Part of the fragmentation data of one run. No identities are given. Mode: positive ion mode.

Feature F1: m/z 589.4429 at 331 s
587.5516 / 999, 589.4451 / 353, 587.4275 / 109, 586.4119 / 97, 339.2467 / 81, 361.2358 / 52, 362.2380 / 45, 587.4766 / 40, 573.4382 / 21

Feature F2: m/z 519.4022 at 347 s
239.1625 / 999, 519.4036 / 748, 303.2282 / 233, 240.1654 / 166, 517.3842 / 157, 237.1468 / 82, 377.2649 / 57, 304.2375 / 42, 268.1896 / 32, 505.4203 / 26, 378.2734 / 22, 503.4079 / 22, 469.3994 / 22, 241.1684 / 21

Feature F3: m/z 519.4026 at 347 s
519.4029 / 999, 239.1617 / 940, 303.2299 / 155, 240.1656 / 149, 517.3875 / 87, 304.2301 / 39, 237.1494 / 29, 377.2687 / 26, 303.1964 / 24

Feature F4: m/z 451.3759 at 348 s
451.3752 / 999, 165.1228 / 43, 236.2440 / 41, 449.3343 / 41, 405.3715 / 40, 197.1285 / 39, 325.2398 / 37, 184.0710 / 35, 237.1089 / 35, 95.0859 / 34, 161.1297 / 34, 377.7614 / 27, 337.1192 / 26, 449.1896 / 26

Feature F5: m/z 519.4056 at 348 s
519.4041 / 999, 239.1602 / 467, 303.2278 / 121, 517.3851 / 99, 240.1682 / 64, 304.2314 / 43, 505.4216 / 40, 237.1461 / 39, 377.2673 / 38, 321.2400 / 31, 351.2138 / 26, 364.3396 / 25, 516.3789 / 25, 237.1971 / 24

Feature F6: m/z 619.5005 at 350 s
617.4756 / 999, 339.2487 / 138, 337.2352 / 114, 338.2368 / 52, 616.4651 / 41, 340.2523 / 37, 540.0029 / 35, 558.0123 / 29, 616.5824 / 21

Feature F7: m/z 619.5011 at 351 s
617.4755 / 999, 337.2333 / 222, 339.2511 / 186, 616.4673 / 79, 393.9685 / 55, 540.0015 / 54, 616.5789 / 37, 340.2516 / 35, 541.0060 / 29, 338.2372 / 29, 617.5818 / 28, 415.9699 / 27, 477.9871 / 26, 558.0195 / 22

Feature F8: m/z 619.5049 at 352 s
617.4772 / 999, 337.2330 / 187, 339.2501 / 132, 540.0045 / 81, 616.5859 / 72, 616.4590 / 52, 338.2347 / 33, 340.2623 / 30, 558.0211 / 23, 477.9901 / 23, 617.5979 / 22

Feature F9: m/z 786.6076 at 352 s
184.0728 / 999, 786.6011 / 181, 784.5839 / 156, 185.0756 / 63, 783.5733 / 43, 782.5606 / 33

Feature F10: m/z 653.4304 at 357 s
391.1994 / 999, 653.4305 / 557, 373.1906 / 357, 389.1797 / 342, 375.1837 / 271, 299.2588 / 203, 392.2037 / 196, 371.1738 / 164, 393.1909 / 144, 394.1935 / 112, 173.0139 / 91, 281.2527 / 87, 651.4161 / 86, 264.2792 / 83

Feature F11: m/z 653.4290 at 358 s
391.2030 / 999, 653.4269 / 748, 393.1956 / 400, 392.1982 / 351, 375.1873 / 263, 373.1716 / 213, 371.1734 / 157, 651.4178 / 139, 374.1863 / 132, 389.1895 / 117, 394.1966 / 114, 621.4640 / 109, 395.1920 / 107, 287.0880 / 95

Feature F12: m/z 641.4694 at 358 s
641.4745 / 999, 361.2322 / 357, 359.2114 / 164, 310.3111 / 158, 639.4662 / 123, 638.5723 / 120, 425.3073 / 114, 299.1535 / 108, 311.3041 / 91, 281.2392 / 81, 362.2393 / 79, 594.9277 / 79, 185.0701 / 77, 556.3734 / 77

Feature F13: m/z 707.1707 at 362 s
184.0731 / 999, 703.5759 / 192, 704.5800 / 155, 185.0769 / 80, 707.1714 / 77, 705.5844 / 47

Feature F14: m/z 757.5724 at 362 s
184.0732 / 999, 185.0771 / 54

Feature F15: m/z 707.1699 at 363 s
184.0729 / 999, 704.5786 / 110, 703.5793 / 109, 185.0761 / 86, 707.1693 / 34, 705.5878 / 32, 186.0786 / 21

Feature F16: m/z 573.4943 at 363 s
573.4935 / 999, 559.4703 / 314, 165.1333 / 193, 428.3407 / 145, 195.1025 / 139, 570.3683 / 136, 198.1827 / 118, 321.2867 / 112, 570.5359 / 112, 571.3998 / 112, 109.1005 / 109, 189.1063 / 109, 203.1767 / 106, 244.9493 / 106

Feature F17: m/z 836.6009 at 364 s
184.0731 / 999, 832.5836 / 522, 833.5914 / 389, 834.5951 / 322, 649.5133 / 218, 650.5183 / 164, 774.5139 / 161, 773.5137 / 119, 146.9789 / 90, 185.0749 / 63, 775.5094 / 50, 651.5281 / 45, 628.5391 / 42, 833.6750 / 38

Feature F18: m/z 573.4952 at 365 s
573.4962 / 999, 280.2321 / 115, 391.3589 / 92, 301.1543 / 74, 461.3607 / 67, 135.1183 / 64, 236.2049 / 64, 274.1076 / 58, 449.3528 / 58, 539.4378 / 58, 147.1170 / 54, 164.1520 / 54, 263.2417 / 54, 560.4592 / 54

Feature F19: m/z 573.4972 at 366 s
573.4965 / 999, 559.4870 / 80, 447.3398 / 55, 295.2217 / 51, 95.0849 / 49, 307.2607 / 47, 513.4716 / 45, 557.4584 / 45, 123.1165 / 43, 477.1894 / 42, 159.1129 / 41, 528.0126 / 40, 541.4457 / 39, 253.1598 / 38

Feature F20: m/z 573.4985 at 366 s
573.4953 / 999, 405.3723 / 100, 281.2406 / 85, 559.4815 / 75, 279.2268 / 74, 137.0609 / 72, 286.1381 / 71, 492.3452 / 69, 424.2859 / 66, 460.3889 / 66, 557.4620 / 66, 552.9342 / 64, 299.2590 / 63, 305.2374 / 61

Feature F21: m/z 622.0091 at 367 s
619.4866 / 999, 540.0051 / 482, 620.4924 / 440, 339.2550 / 266, 558.0209 / 140, 618.4738 / 139, 477.9839 / 135, 393.9781 / 122, 619.3015 / 103, 331.9524 / 91, 269.9386 / 76, 337.2390 / 69, 191.9558 / 63, 245.9316 / 59

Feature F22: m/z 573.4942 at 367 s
573.4970 / 999, 405.3636 / 171, 265.2195 / 136, 299.2531 / 133, 462.4239 / 105, 81.0739 / 100, 253.2550 / 100, 166.9645 / 97, 399.1989 / 93, 539.4406 / 90, 190.9032 / 88, 337.1407 / 83, 461.3819 / 83, 560.4789 / 83

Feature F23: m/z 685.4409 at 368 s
685.4346 / 999, 682.5080 / 150, 559.5217 / 135, 544.7917 / 126, 581.3207 / 102, 683.4122 / 102, 196.8649 / 99, 286.9861 / 99, 668.3965 / 99, 667.7627 / 96, 179.0723 / 93, 281.2544 / 93, 227.0220 / 90, 458.2728 / 90

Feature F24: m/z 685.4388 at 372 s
685.4407 / 999, 444.3036 / 91, 184.0715 / 87, 297.1774 / 74, 322.2450 / 74, 435.1856 / 72, 352.0098 / 67, 238.9407 / 65, 642.0861 / 65, 651.4619 / 65, 683.2951 / 65, 616.4572 / 63, 265.2567 / 61, 647.3878 / 59

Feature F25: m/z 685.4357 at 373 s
685.4371 / 999, 683.4474 / 57, 164.9296 / 39, 516.9391 / 35, 419.7621 / 30, 117.9555 / 27, 683.6056 / 26, 184.0699 / 25, 170.9971 / 24, 327.0967 / 24, 442.8148 / 24, 118.0876 / 23, 309.1696 / 23, 619.5263 / 21

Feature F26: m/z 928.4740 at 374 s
305.9842 / 999, 928.4830 / 880, 758.5515 / 325, 759.5757 / 305, 306.9836 / 220, 602.2471 / 217, 686.4306 / 193, 761.5846 / 193, 926.5400 / 190, 802.5212 / 173, 780.5670 / 166, 603.2610 / 149, 782.5615 / 149, 781.5630 / 142

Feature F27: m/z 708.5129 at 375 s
184.0735 / 999, 185.0769 / 202, 663.4512 / 194, 705.5781 / 161, 186.0778 / 90, 708.5080 / 88, 704.5829 / 57, 706.5850 / 51, 664.4613 / 48, 552.3209 / 47, 608.3981 / 39, 607.3921 / 34, 439.2033 / 34, 551.3311 / 28

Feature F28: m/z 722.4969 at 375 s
685.4373 / 999, 686.4404 / 252, 666.4813 / 236, 361.2726 / 209, 542.4907 / 150, 585.5292 / 145, 543.4971 / 96, 679.4745 / 96, 664.4520 / 91, 551.3373 / 80, 337.2790 / 71, 663.4583 / 62, 680.4862 / 57, 364.2644 / 56

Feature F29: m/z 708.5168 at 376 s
184.0731 / 999, 185.0771 / 239, 663.4565 / 215, 705.5829 / 175, 708.5120 / 112, 607.3850 / 103, 664.4581 / 99, 551.3288 / 96, 704.5764 / 60, 608.3963 / 59, 186.0797 / 58, 705.5344 / 39, 495.2665 / 35, 706.4067 / 32

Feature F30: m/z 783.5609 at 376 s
184.0730 / 999, 783.5719 / 209, 780.5505 / 102, 781.5573 / 62, 185.0751 / 46, 146.9824 / 22

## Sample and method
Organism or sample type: Homo sapiens
MS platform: maXis
Preparation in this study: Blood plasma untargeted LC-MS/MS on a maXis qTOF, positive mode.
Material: blood plasma
Method: LC-MS/MS positive mode maXis
Clinical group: after antibiotics
Treatment: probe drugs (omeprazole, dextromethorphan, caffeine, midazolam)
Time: 060 min after dosing
Title: INN - Drug Metabolism Blood
Accession: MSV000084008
